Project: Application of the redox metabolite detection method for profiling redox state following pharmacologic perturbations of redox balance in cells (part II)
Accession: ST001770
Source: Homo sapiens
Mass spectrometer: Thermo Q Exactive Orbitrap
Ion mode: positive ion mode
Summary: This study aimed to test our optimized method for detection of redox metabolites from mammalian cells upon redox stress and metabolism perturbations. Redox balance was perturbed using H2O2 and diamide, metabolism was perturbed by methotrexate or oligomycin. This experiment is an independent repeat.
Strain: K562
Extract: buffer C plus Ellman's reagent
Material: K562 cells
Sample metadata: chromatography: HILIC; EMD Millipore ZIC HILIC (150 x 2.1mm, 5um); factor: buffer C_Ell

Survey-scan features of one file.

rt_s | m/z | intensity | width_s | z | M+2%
337 | 202.119 | 4.4e5 | 19 | - | -
337 | 228.097 | 4.3e5 | 41 | - | -
337 | 428.275 | 1.9e5 | 21 | - | -
337 | 139.123 | 1.5e5 | 108 | - | -
337 | 344.167 | 1.2e5 | 36 | - | -
337 | 560.470 | 9.3e4 | 21 | - | -
337 | 442.036 | 8.8e4 | 11 | - | -
337 | 300.201 | 8.1e4 | 11 | - | -
339 | 145.049 | 4.1e5 | 17 | - | -
339 | 146.980 | 2.2e5 | 82 | - | -
339 | 244.190 | 1.8e5 | 94 | - | -
339 | 358.233 | 1.4e5 | 15 | - | -
339 | 204.095 | 1.3e5 | 9 | - | -
339 | 177.113 | 1.3e5 | 26 | - | -
339 | 102.091 | 1.3e5 | 19 | - | -
339 | 710.198 | 1.1e5 | 26 | - | -
339 | 163.075 | 7.7e4 | 19 | - | -
339 | 399.346 | 7.4e4 | 11 | - | -
339 | 79.021 | 7.4e4 | 9 | - | -
339 | 477.152 | 6.8e4 | 9 | - | -
339 | 474.378 | 6.5e4 | 11 | - | -
339 | 289.248 | 5.5e4 | 11 | - | -
341 | 148.060 | 2.1e5 | 24 | - | -
341 | 464.373 | 1.3e5 | 26 | - | -
341 | 252.997 | 1.2e5 | 21 | - | -
341 | 322.102 | 8.6e4 | 9 | - | -
341 | 111.092 | 4.9e4 | 9 | - | -
344 | 194.084 | 6.8e5 | 41 | - | -
344 | 284.098 | 5.6e5 | 21 | 1 | -
344 | 160.097 | 3.6e5 | 13 | - | -
344 | 116.070 | 2.7e5 | 19 | - | -
344 | 204.199 | 1.6e5 | 13 | - | -
344 | 204.140 | 1.4e5 | 17 | - | -
344 | 84.044 | 1.2e5 | 17 | - | -
344 | 204.103 | 1.1e5 | 11 | - | -
344 | 152.056 | 1.0e5 | 9 | - | -
344 | 261.121 | 9.4e4 | 13 | - | -
344 | 184.073 | 9.1e4 | 15 | - | -
344 | 336.325 | 8.1e4 | 9 | - | -
344 | 265.179 | 6.3e4 | 11 | - | -
346 | 114.091 | 5.7e5 | 295 | - | -
346 | 199.180 | 4.7e5 | 226 | - | -
346 | 170.096 | 4.4e5 | 300 | - | -
346 | 408.971 | 3.3e5 | 34 | - | -
346 | 425.300 | 3.0e5 | 22 | 1 | -
346 | 815.634 | 1.6e5 | 6 | - | -
346 | 151.096 | 1.5e5 | 26 | - | -
346 | 115.075 | 1.5e5 | 17 | - | -
346 | 337.111 | 1.4e5 | 15 | - | -
346 | 782.566 | 1.3e5 | 15 | - | -
346 | 312.111 | 1.3e5 | 15 | - | -
346 | 294.054 | 1.3e5 | 17 | - | -
346 | 444.269 | 1.2e5 | 17 | - | -
346 | 106.086 | 1.1e5 | 9 | - | -
346 | 772.619 | 1.0e5 | 9 | - | -
346 | 469.436 | 9.8e4 | 9 | - | -
346 | 203.081 | 8.8e4 | 30 | - | -
346 | 176.092 | 8.3e4 | 43 | - | -
346 | 810.596 | 7.5e4 | 9 | - | -
348 | 132.096 | 9.7e5 | 15 | - | -
348 | 133.099 | 6.3e5 | 17 | - | -
348 | 86.099 | 4.8e5 | 15 | - | -
348 | 86.094 | 3.0e5 | 15 | - | -
348 | 231.097 | 2.8e5 | 39 | - | -
348 | 187.126 | 2.3e5 | 224 | - | -
348 | 652.030 | 2.3e5 | 32 | - | -
348 | 371.236 | 2.0e5 | 13 | - | -
348 | 350.182 | 1.6e5 | 9 | - | -
348 | 576.410 | 1.6e5 | 58 | - | -
348 | 119.085 | 1.6e5 | 9 | - | -
348 | 87.093 | 1.5e5 | 9 | - | -
348 | 136.021 | 1.4e5 | 99 | - | -
348 | 138.116 | 1.3e5 | 11 | - | -
348 | 664.460 | 1.2e5 | 47 | - | -
348 | 630.953 | 1.1e5 | 32 | - | -
348 | 229.154 | 1.1e5 | 13 | - | -
348 | 826.923 | 9.9e4 | 32 | - | -
348 | 707.539 | 9.6e4 | 17 | - | -
348 | 144.023 | 8.4e4 | 9 | - | -
348 | 560.044 | 7.8e4 | 9 | - | -
350 | 92.110 | 6.9e5 | 17 | - | -
350 | 176.065 | 5.5e5 | 15 | - | -
350 | 132.061 | 3.5e5 | 13 | - | -
350 | 332.330 | 3.1e5 | 114 | - | -
350 | 137.046 | 2.9e5 | 22 | - | -
350 | 321.201 | 2.9e5 | 15 | - | -
350 | 132.141 | 2.8e5 | 11 | - | -
350 | 132.087 | 1.8e5 | 9 | - | -
350 | 132.118 | 1.8e5 | 6 | - | -
350 | 342.169 | 1.8e5 | 15 | - | -
350 | 366.186 | 1.7e5 | 11 | - | -
350 | 263.075 | 1.6e5 | 17 | - | -
350 | 86.075 | 1.6e5 | 13 | - | -
350 | 132.084 | 1.5e5 | 13 | - | -
350 | 252.101 | 1.5e5 | 17 | - | -
350 | 488.358 | 1.2e5 | 58 | - | -
350 | 746.568 | 1.2e5 | 15 | - | -
350 | 330.008 | 1.1e5 | 24 | - | -
350 | 216.066 | 1.0e5 | 17 | - | -
350 | 230.113 | 9.4e4 | 13 | - | -
